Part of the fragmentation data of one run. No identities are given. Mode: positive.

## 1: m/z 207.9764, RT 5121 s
BIG PEAKS (> 33 %): m/z 207.977
SMALL PEAKS (≤ 8 %): m/z 106.932 148.113 148.835 165.976 166.087 166.158 190.160 191.073

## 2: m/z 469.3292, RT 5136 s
BIG PEAKS (> 33 %): m/z 329.205 409.313 451.466 452.466
MID-SIZE PEAKS (8–33 %): m/z 330.298 381.401 410.248 411.365 427.367
SMALL PEAKS (≤ 8 %): m/z 171.015 295.296 335.835 384.349 449.358

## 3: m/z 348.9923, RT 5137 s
BIG PEAKS (> 33 %): m/z 90.961 126.937 138.041 141.144 288.984 346.228
MID-SIZE PEAKS (8–33 %): m/z 101.996

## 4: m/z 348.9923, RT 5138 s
BIG PEAKS (> 33 %): m/z 289.272 291.194 331.297 332.284
MID-SIZE PEAKS (8–33 %): m/z 150.915 165.185 180.098 195.034 261.204 264.763 293.220 322.015 330.372 340.247

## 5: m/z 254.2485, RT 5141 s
BIG PEAKS (> 33 %): m/z 194.207 236.144
MID-SIZE PEAKS (8–33 %): m/z 86.077 115.035 166.042 168.200 176.104 183.043 193.152 195.150 196.106 212.152 226.088 237.061

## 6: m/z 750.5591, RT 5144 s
BIG PEAKS (> 33 %): m/z 184.074
MID-SIZE PEAKS (8–33 %): m/z 185.076 186.077 626.583
SMALL PEAKS (≤ 8 %): m/z 195.190 314.730 332.367 333.131 365.256 380.052 393.088 459.047 516.437 549.927

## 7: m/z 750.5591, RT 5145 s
BIG PEAKS (> 33 %): m/z 184.048 185.126 390.370 626.664 690.419 732.254 733.124 734.008
MID-SIZE PEAKS (8–33 %): m/z 186.066 283.307 387.303 665.569 692.564 711.878

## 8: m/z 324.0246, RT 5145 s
BIG PEAKS (> 33 %): m/z 264.003 264.988
MID-SIZE PEAKS (8–33 %): m/z 222.977
SMALL PEAKS (≤ 8 %): m/z 138.001 179.027 265.087 282.997

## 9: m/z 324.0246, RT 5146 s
BIG PEAKS (> 33 %): m/z 264.103 264.958 305.309 306.231
MID-SIZE PEAKS (8–33 %): m/z 179.118 180.027 181.031 210.200 225.202 250.108 266.167 267.186 282.242 287.233

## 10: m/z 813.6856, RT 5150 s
BIG PEAKS (> 33 %): m/z 183.943 795.690
MID-SIZE PEAKS (8–33 %): m/z 753.716 754.697
SMALL PEAKS (≤ 8 %): m/z 411.207 559.661 571.594 625.811 673.255 728.630 755.675 756.803 769.750 771.616

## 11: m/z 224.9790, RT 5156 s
BIG PEAKS (> 33 %): m/z 224.979
MID-SIZE PEAKS (8–33 %): m/z 166.958
SMALL PEAKS (≤ 8 %): m/z 105.034 108.905 138.001 162.001 164.923 166.979 179.027 183.113 184.969 196.966 207.149 207.977

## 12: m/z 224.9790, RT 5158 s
BIG PEAKS (> 33 %): m/z 178.987 207.170
MID-SIZE PEAKS (8–33 %): m/z 165.211 183.939 189.225 197.166
SMALL PEAKS (≤ 8 %): m/z 127.133 163.202 167.151 168.149 169.097 182.071 183.044 193.086

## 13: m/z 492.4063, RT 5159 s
BIG PEAKS (> 33 %): m/z 447.414 474.533 475.385
MID-SIZE PEAKS (8–33 %): m/z 137.044 270.222 361.281 378.414 407.330 432.427 433.284 434.348 448.255 458.815 483.774

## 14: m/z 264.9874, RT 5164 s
BIG PEAKS (> 33 %): m/z 222.977 223.978 264.987
MID-SIZE PEAKS (8–33 %): m/z 224.979
SMALL PEAKS (≤ 8 %): m/z 132.138 133.142 181.024 207.004 207.975 221.993 247.243 247.972

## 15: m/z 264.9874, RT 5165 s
BIG PEAKS (> 33 %): m/z 132.130 133.107 247.286
MID-SIZE PEAKS (8–33 %): m/z 95.113 134.092 181.099 205.183 207.099 223.151
SMALL PEAKS (≤ 8 %): m/z 83.088 137.152 201.101 219.191 247.948

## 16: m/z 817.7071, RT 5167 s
BIG PEAKS (> 33 %): m/z 184.056
MID-SIZE PEAKS (8–33 %): m/z 185.059 186.028 758.767 799.893
SMALL PEAKS (≤ 8 %): m/z 553.526 575.591 645.676 680.396 729.762 732.456 739.840 757.681 759.677

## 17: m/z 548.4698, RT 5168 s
BIG PEAKS (> 33 %): m/z 475.438 530.565 531.470
MID-SIZE PEAKS (8–33 %): m/z 265.253 270.071 418.363 460.545 461.491 463.257 471.440 488.463 489.408 490.319 540.145

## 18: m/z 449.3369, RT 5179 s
BIG PEAKS (> 33 %): m/z 141.093 290.192 291.257 431.496
MID-SIZE PEAKS (8–33 %): m/z 100.096 142.094 143.163 288.946 308.238 309.313 389.289 391.192 413.478 432.492

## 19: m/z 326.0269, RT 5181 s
BIG PEAKS (> 33 %): m/z 266.158 308.327
MID-SIZE PEAKS (8–33 %): m/z 252.123 267.169 268.152 284.150 289.255 291.344 307.310
SMALL PEAKS (≤ 8 %): m/z 181.104 183.149 209.082 280.316 293.339

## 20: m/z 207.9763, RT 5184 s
BIG PEAKS (> 33 %): m/z 207.976
SMALL PEAKS (≤ 8 %): m/z 125.070 148.074 148.113 158.077 165.877 166.087 166.159 166.945 173.986 190.123 202.203

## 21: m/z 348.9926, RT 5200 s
BIG PEAKS (> 33 %): m/z 93.917 95.087 112.075 131.015 230.187 240.808 288.983 323.979

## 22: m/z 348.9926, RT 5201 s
BIG PEAKS (> 33 %): m/z 195.191 291.099 331.356
MID-SIZE PEAKS (8–33 %): m/z 99.099 127.159 148.983 189.190 199.235 245.257 247.226 261.269 321.131 330.393 340.998

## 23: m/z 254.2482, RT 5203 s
BIG PEAKS (> 33 %): m/z 195.126 212.245 219.240 236.199 237.176
MID-SIZE PEAKS (8–33 %): m/z 86.089 114.021 139.174 176.213 187.050 194.149 198.233 209.130 218.265

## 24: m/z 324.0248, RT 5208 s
BIG PEAKS (> 33 %): m/z 264.003 264.988
MID-SIZE PEAKS (8–33 %): m/z 222.977
SMALL PEAKS (≤ 8 %): m/z 138.002 179.027 205.973 265.087 282.014

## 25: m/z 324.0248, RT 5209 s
BIG PEAKS (> 33 %): m/z 264.086 265.030 305.267 306.315 307.281
MID-SIZE PEAKS (8–33 %): m/z 178.995 179.992 208.090 212.073 250.170 251.208 261.212 266.016 277.923

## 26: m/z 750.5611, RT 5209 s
BIG PEAKS (> 33 %): m/z 184.073
MID-SIZE PEAKS (8–33 %): m/z 185.077 626.585
SMALL PEAKS (≤ 8 %): m/z 101.011 186.078 186.209 436.251 466.676 468.112 482.040 547.499 594.649 630.967 661.916

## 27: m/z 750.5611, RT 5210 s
BIG PEAKS (> 33 %): m/z 184.064 364.416 387.414 390.444 626.775 690.501 714.727 733.087
MID-SIZE PEAKS (8–33 %): m/z 184.967 425.301 610.498 692.380 707.717 733.973

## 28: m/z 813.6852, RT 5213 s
BIG PEAKS (> 33 %): m/z 183.963
MID-SIZE PEAKS (8–33 %): m/z 754.758 795.851
SMALL PEAKS (≤ 8 %): m/z 185.084 524.799 557.653 559.660 690.199 728.667 729.587 745.143 755.684 756.689 795.010

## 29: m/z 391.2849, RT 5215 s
BIG PEAKS (> 33 %): m/z 148.938 279.121
MID-SIZE PEAKS (8–33 %): m/z 71.004 113.052 166.927 261.199
SMALL PEAKS (≤ 8 %): m/z 277.149 373.376

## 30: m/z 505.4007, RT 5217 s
BIG PEAKS (> 33 %): m/z 487.445
MID-SIZE PEAKS (8–33 %): m/z 209.019 344.891 403.374 417.258 429.252 445.343 446.267 447.368 448.469 461.520 469.493 488.458 496.794

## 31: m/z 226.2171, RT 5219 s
BIG PEAKS (> 33 %): m/z 166.121 208.207
MID-SIZE PEAKS (8–33 %): m/z 100.122 142.147 156.165 181.108 184.176 185.027 198.217 198.996
SMALL PEAKS (≤ 8 %): m/z 134.122 151.023 190.190 209.114

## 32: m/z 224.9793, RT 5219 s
BIG PEAKS (> 33 %): m/z 224.979
MID-SIZE PEAKS (8–33 %): m/z 166.958
SMALL PEAKS (≤ 8 %): m/z 105.034 108.904 138.001 162.001 164.923 166.980 179.027 183.113 184.968 196.966 207.150 207.975

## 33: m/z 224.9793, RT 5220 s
BIG PEAKS (> 33 %): m/z 179.149 183.184 207.114
MID-SIZE PEAKS (8–33 %): m/z 151.149 165.062 183.964 189.140 197.126 206.215
SMALL PEAKS (≤ 8 %): m/z 111.051 124.986 141.049 166.211 168.180

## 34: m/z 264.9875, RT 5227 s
BIG PEAKS (> 33 %): m/z 222.977 223.978 264.987
MID-SIZE PEAKS (8–33 %): m/z 224.979
SMALL PEAKS (≤ 8 %): m/z 132.139 133.142 181.024 207.003 207.974 221.993 247.972

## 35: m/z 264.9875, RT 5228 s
BIG PEAKS (> 33 %): m/z 132.055 133.046 247.231
MID-SIZE PEAKS (8–33 %): m/z 123.098 134.117 177.147 181.108 205.145 207.081 219.232 223.276
SMALL PEAKS (≤ 8 %): m/z 127.035 179.228 248.181

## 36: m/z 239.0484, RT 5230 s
BIG PEAKS (> 33 %): m/z 179.070 221.171
MID-SIZE PEAKS (8–33 %): m/z 133.066 151.112 181.144 195.207 197.004 203.162 211.140
SMALL PEAKS (≤ 8 %): m/z 89.051 122.956 161.129 220.086 222.268

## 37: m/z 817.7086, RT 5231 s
BIG PEAKS (> 33 %): m/z 184.030 799.933
MID-SIZE PEAKS (8–33 %): m/z 185.080 186.116
SMALL PEAKS (≤ 8 %): m/z 603.918 676.713 686.687 694.002 754.202 757.670 758.668 759.882 798.745 800.945

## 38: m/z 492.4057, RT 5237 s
BIG PEAKS (> 33 %): m/z 447.268 474.407 475.570
MID-SIZE PEAKS (8–33 %): m/z 270.308 407.204 432.314 433.225 434.303 448.413 457.377
SMALL PEAKS (≤ 8 %): m/z 325.371 393.319 435.397 464.512

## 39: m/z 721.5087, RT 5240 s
BIG PEAKS (> 33 %): m/z 184.128 597.683 661.573 663.619 703.654
MID-SIZE PEAKS (8–33 %): m/z 443.423 595.688 636.623 644.737 686.742 689.729 691.850 704.819 705.623

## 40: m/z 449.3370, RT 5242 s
BIG PEAKS (> 33 %): m/z 85.050 141.114 142.078 290.122 291.183 389.198 391.336 431.450
MID-SIZE PEAKS (8–33 %): m/z 99.007 288.977 308.284 309.230 405.688 432.357

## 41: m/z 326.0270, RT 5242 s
BIG PEAKS (> 33 %): m/z 224.979 266.006 266.990
SMALL PEAKS (≤ 8 %): m/z 222.994 223.978 248.974 265.005 284.017 284.999

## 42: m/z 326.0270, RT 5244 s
BIG PEAKS (> 33 %): m/z 266.060 308.198
MID-SIZE PEAKS (8–33 %): m/z 182.043 183.087 267.070 268.244 279.958 284.171 291.215 309.228
SMALL PEAKS (≤ 8 %): m/z 138.961 194.115 225.112 238.181

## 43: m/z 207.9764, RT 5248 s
BIG PEAKS (> 33 %): m/z 207.977
SMALL PEAKS (≤ 8 %): m/z 102.971 104.968 142.156 151.081 151.124 166.086 168.991 174.868 190.123

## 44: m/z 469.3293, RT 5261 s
BIG PEAKS (> 33 %): m/z 329.208 409.230 451.405 452.377
MID-SIZE PEAKS (8–33 %): m/z 330.230 410.307 411.304 433.422 450.281
SMALL PEAKS (≤ 8 %): m/z 213.128 301.327 381.429 387.101 408.343

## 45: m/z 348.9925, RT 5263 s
BIG PEAKS (> 33 %): m/z 109.102 139.059 288.980 339.344 340.186

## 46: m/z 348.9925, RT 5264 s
BIG PEAKS (> 33 %): m/z 191.106 305.376 331.412 340.283
MID-SIZE PEAKS (8–33 %): m/z 89.117 107.145 264.092 265.175 289.304 291.138 303.334 307.320 320.255 332.184

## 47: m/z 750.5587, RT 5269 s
BIG PEAKS (> 33 %): m/z 184.074
MID-SIZE PEAKS (8–33 %): m/z 185.077 186.079 626.585
SMALL PEAKS (≤ 8 %): m/z 133.884 155.896 184.895 219.025 226.110 527.269 535.546 609.985 633.747 686.618

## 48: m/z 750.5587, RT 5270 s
BIG PEAKS (> 33 %): m/z 184.044 390.400 626.689 732.808
MID-SIZE PEAKS (8–33 %): m/z 387.384 517.655 609.561 646.640 655.785 663.866 665.595 674.579 692.893 733.833

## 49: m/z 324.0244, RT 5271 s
BIG PEAKS (> 33 %): m/z 264.003 264.988
MID-SIZE PEAKS (8–33 %): m/z 222.977
SMALL PEAKS (≤ 8 %): m/z 138.001 179.027 265.088 282.999

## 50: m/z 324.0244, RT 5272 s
BIG PEAKS (> 33 %): m/z 264.032 265.088 266.127 282.199 305.357 306.264
MID-SIZE PEAKS (8–33 %): m/z 179.050 180.054 207.209 221.194 235.148 249.314 288.268 307.207

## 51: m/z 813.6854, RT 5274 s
BIG PEAKS (> 33 %): m/z 184.002
MID-SIZE PEAKS (8–33 %): m/z 795.909
SMALL PEAKS (≤ 8 %): m/z 540.949 557.561 558.569 571.706 647.507 673.636 689.802 728.610 753.628 754.718 755.702 797.590

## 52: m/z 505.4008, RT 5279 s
BIG PEAKS (> 33 %): m/z 417.318 445.429 447.323 486.942 488.533 497.018
MID-SIZE PEAKS (8–33 %): m/z 370.654 373.336 379.415 420.415 421.462 428.474 446.395 463.299

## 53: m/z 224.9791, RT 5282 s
BIG PEAKS (> 33 %): m/z 224.979
MID-SIZE PEAKS (8–33 %): m/z 166.958
SMALL PEAKS (≤ 8 %): m/z 105.033 108.905 138.001 162.001 164.923 166.979 179.027 183.113 184.969 196.967 207.150 207.977

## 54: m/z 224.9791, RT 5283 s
BIG PEAKS (> 33 %): m/z 179.075 207.087
MID-SIZE PEAKS (8–33 %): m/z 165.217 181.150 183.097 184.012 189.161
SMALL PEAKS (≤ 8 %): m/z 123.042 137.091 141.023 150.037 164.113 197.149 207.861

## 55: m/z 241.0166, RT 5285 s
BIG PEAKS (> 33 %): m/z 180.922 181.964 223.155
MID-SIZE PEAKS (8–33 %): m/z 195.225 199.117 205.178
SMALL PEAKS (≤ 8 %): m/z 109.098 183.061 197.233 200.094 201.124 209.176 212.225 224.104

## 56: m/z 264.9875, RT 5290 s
BIG PEAKS (> 33 %): m/z 222.977 223.978 264.987
MID-SIZE PEAKS (8–33 %): m/z 224.979
SMALL PEAKS (≤ 8 %): m/z 132.138 133.142 181.024 205.972 206.973 207.003 221.993 241.987 247.973

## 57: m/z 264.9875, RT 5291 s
BIG PEAKS (> 33 %): m/z 132.105 133.104 247.255
MID-SIZE PEAKS (8–33 %): m/z 111.036 134.067 149.017 204.919 207.210 219.022 223.139 229.204
SMALL PEAKS (≤ 8 %): m/z 151.158 167.157 246.156

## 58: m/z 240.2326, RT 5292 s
BIG PEAKS (> 33 %): m/z 181.076 181.990
MID-SIZE PEAKS (8–33 %): m/z 86.107 178.987 180.059 194.115 199.150 222.239 223.151
SMALL PEAKS (≤ 8 %): m/z 155.047 168.159 185.229 198.157 212.141

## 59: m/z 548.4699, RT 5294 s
BIG PEAKS (> 33 %): m/z 475.391 530.523 531.417 540.142
MID-SIZE PEAKS (8–33 %): m/z 305.174 306.220 419.499 463.197 471.832 488.445 489.259 490.422
SMALL PEAKS (≤ 8 %): m/z 157.110 460.265

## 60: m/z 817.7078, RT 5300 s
BIG PEAKS (> 33 %): m/z 184.013 799.842
MID-SIZE PEAKS (8–33 %): m/z 184.997 186.031 758.663 800.661
SMALL PEAKS (≤ 8 %): m/z 423.907 575.522 629.794 634.613 673.422 686.517 690.643 774.011

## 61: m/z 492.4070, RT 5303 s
BIG PEAKS (> 33 %): m/z 432.310 447.433 474.432 475.317
MID-SIZE PEAKS (8–33 %): m/z 270.155 407.202 420.242 431.274 433.238 434.346 456.437 465.331 476.258 483.534

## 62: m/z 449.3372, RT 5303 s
BIG PEAKS (> 33 %): m/z 138.002 149.023 150.026 179.027 181.026 197.039 216.890 261.921 370.812

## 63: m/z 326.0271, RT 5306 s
BIG PEAKS (> 33 %): m/z 266.007 267.069 308.269
MID-SIZE PEAKS (8–33 %): m/z 175.090 263.032 267.970 269.222
SMALL PEAKS (≤ 8 %): m/z 97.048 182.129 183.109 227.286 250.275 284.155 298.367

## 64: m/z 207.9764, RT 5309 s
BIG PEAKS (> 33 %): m/z 207.976
SMALL PEAKS (≤ 8 %): m/z 100.934 149.098 166.087 190.124 190.159

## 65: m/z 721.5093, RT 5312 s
BIG PEAKS (> 33 %): m/z 184.058 661.696 703.478 704.669
MID-SIZE PEAKS (8–33 %): m/z 441.438 533.485 598.688 617.551 633.700 636.501 637.537 645.786 647.394 660.764

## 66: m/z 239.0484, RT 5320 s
BIG PEAKS (> 33 %): m/z 179.014 221.224
MID-SIZE PEAKS (8–33 %): m/z 89.056 133.167 180.979 193.155 196.103 197.167
SMALL PEAKS (≤ 8 %): m/z 69.075 97.109 123.087 183.164 195.117 222.181

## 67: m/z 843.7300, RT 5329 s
BIG PEAKS (> 33 %): m/z 184.012 825.917
MID-SIZE PEAKS (8–33 %): m/z 784.765
SMALL PEAKS (≤ 8 %): m/z 185.026 571.749 587.752 658.959 759.374 766.850 781.951 783.844 785.747 808.088 823.943

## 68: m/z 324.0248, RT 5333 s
BIG PEAKS (> 33 %): m/z 264.004 305.245 306.296
MID-SIZE PEAKS (8–33 %): m/z 234.169 235.186 246.245 265.085 266.153 267.115 278.272 307.282
SMALL PEAKS (≤ 8 %): m/z 154.193 277.250 296.224

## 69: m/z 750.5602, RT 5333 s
BIG PEAKS (> 33 %): m/z 184.074
MID-SIZE PEAKS (8–33 %): m/z 185.077 186.079 626.582
SMALL PEAKS (≤ 8 %): m/z 104.948 157.035 173.126 200.135 245.990 268.834 392.243 474.669 564.443 724.570

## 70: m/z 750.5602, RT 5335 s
BIG PEAKS (> 33 %): m/z 184.025 364.390 390.327 626.721 732.692 733.525
MID-SIZE PEAKS (8–33 %): m/z 379.280 449.414 652.803 663.989 665.604 690.618 713.963 741.367

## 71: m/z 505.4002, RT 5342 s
BIG PEAKS (> 33 %): m/z 487.528 497.279
MID-SIZE PEAKS (8–33 %): m/z 445.525 447.441 488.485
SMALL PEAKS (≤ 8 %): m/z 276.181 301.015 375.441 423.897 436.926 446.390 449.349 461.506 463.294

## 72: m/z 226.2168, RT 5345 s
BIG PEAKS (> 33 %): m/z 166.120 167.199 208.175
MID-SIZE PEAKS (8–33 %): m/z 86.115 141.165 155.846 180.138 181.128 184.131 194.169 209.247
SMALL PEAKS (≤ 8 %): m/z 100.101 155.175 185.001

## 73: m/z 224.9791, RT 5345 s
BIG PEAKS (> 33 %): m/z 224.979
MID-SIZE PEAKS (8–33 %): m/z 166.957
SMALL PEAKS (≤ 8 %): m/z 105.033 108.904 138.001 162.000 164.923 166.979 179.027 183.113 184.968 196.966 197.038 207.976

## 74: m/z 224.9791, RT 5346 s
BIG PEAKS (> 33 %): m/z 179.054 207.199
MID-SIZE PEAKS (8–33 %): m/z 149.061 165.087 183.217 184.027 189.225 197.178
SMALL PEAKS (≤ 8 %): m/z 97.100 124.109 135.973 141.089 150.935 167.006

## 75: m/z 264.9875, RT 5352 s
BIG PEAKS (> 33 %): m/z 222.977 223.978 264.987
MID-SIZE PEAKS (8–33 %): m/z 224.979
SMALL PEAKS (≤ 8 %): m/z 132.138 133.142 181.024 207.003 221.993 241.989 247.972

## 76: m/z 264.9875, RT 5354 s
BIG PEAKS (> 33 %): m/z 132.127 133.103 247.164
MID-SIZE PEAKS (8–33 %): m/z 134.089 181.091 246.304
SMALL PEAKS (≤ 8 %): m/z 139.136 149.170 167.062 189.208 191.138 209.199 223.101 248.056

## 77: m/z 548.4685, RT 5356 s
BIG PEAKS (> 33 %): m/z 475.401 530.516 531.498
MID-SIZE PEAKS (8–33 %): m/z 305.188 306.211 449.463 463.363 487.467 488.401 489.406 490.391 532.603 539.232 540.068

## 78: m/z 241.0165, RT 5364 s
BIG PEAKS (> 33 %): m/z 181.006 181.977 223.178
MID-SIZE PEAKS (8–33 %): m/z 86.071 199.197
SMALL PEAKS (≤ 8 %): m/z 135.161 152.089 153.130 165.140 177.189 183.165 195.218 200.919 213.165

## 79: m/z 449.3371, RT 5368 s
BIG PEAKS (> 33 %): m/z 141.106 142.111 290.137 291.178 389.400 431.448
MID-SIZE PEAKS (8–33 %): m/z 85.091 99.084 289.005 309.304 391.292 392.905 432.425 440.220

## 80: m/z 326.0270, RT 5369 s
BIG PEAKS (> 33 %): m/z 266.092 267.063 308.304
MID-SIZE PEAKS (8–33 %): m/z 178.977 181.002 248.274 265.229 268.074 284.152 291.291 307.326
SMALL PEAKS (≤ 8 %): m/z 112.108 209.149 254.173

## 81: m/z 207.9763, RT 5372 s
BIG PEAKS (> 33 %): m/z 207.976
SMALL PEAKS (≤ 8 %): m/z 111.012 117.027 139.908 148.111 149.036 151.165 166.086 171.989 190.124 190.159 191.067

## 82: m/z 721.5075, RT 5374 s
BIG PEAKS (> 33 %): m/z 184.079 661.677 702.922 703.779 704.577
MID-SIZE PEAKS (8–33 %): m/z 330.015 364.289 397.479 449.285 597.701 636.348 645.713 663.511 679.561

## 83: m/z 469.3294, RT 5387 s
BIG PEAKS (> 33 %): m/z 329.191 409.448 451.449 452.453
MID-SIZE PEAKS (8–33 %): m/z 330.306 367.305 383.799 387.303 408.697 410.394 411.236 427.485 450.384
SMALL PEAKS (≤ 8 %): m/z 395.392

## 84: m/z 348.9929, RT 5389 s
BIG PEAKS (> 33 %): m/z 331.370
MID-SIZE PEAKS (8–33 %): m/z 207.144 231.254 232.940 265.255 289.162 291.202 303.337 307.234 313.267 321.685 340.789
SMALL PEAKS (≤ 8 %): m/z 135.102 179.075

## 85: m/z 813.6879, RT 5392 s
BIG PEAKS (> 33 %): m/z 183.991 795.866
MID-SIZE PEAKS (8–33 %): m/z 728.600 754.695
SMALL PEAKS (≤ 8 %): m/z 535.532 557.630 559.562 620.946 629.644 753.792 755.717 778.695 794.832 797.018

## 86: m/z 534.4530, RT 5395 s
BIG PEAKS (> 33 %): m/z 449.446 476.654 516.600 517.592
MID-SIZE PEAKS (8–33 %): m/z 263.316 333.383 384.163 448.332 452.553 471.468 473.940 475.806 499.518 525.745

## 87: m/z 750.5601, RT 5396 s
BIG PEAKS (> 33 %): m/z 183.961 390.337 626.632 732.818
MID-SIZE PEAKS (8–33 %): m/z 185.078 364.402 567.594 609.796 665.628 690.658 692.586 706.743 732.035 733.965

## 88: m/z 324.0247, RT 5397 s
BIG PEAKS (> 33 %): m/z 264.082 305.334 306.304
MID-SIZE PEAKS (8–33 %): m/z 179.058 180.052 209.185 210.155 224.232 226.203 260.982 265.185 266.075 289.182 307.279

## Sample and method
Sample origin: Homo sapiens
Instrument: LTQ Orbitrap Velos
Preparation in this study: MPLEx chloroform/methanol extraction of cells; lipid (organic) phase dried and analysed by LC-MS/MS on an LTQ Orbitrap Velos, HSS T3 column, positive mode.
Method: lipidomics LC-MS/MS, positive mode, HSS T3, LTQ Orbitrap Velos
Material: primary lung fibroblasts
Time: 36 h
Treatment: mock infection (no virus)
Project: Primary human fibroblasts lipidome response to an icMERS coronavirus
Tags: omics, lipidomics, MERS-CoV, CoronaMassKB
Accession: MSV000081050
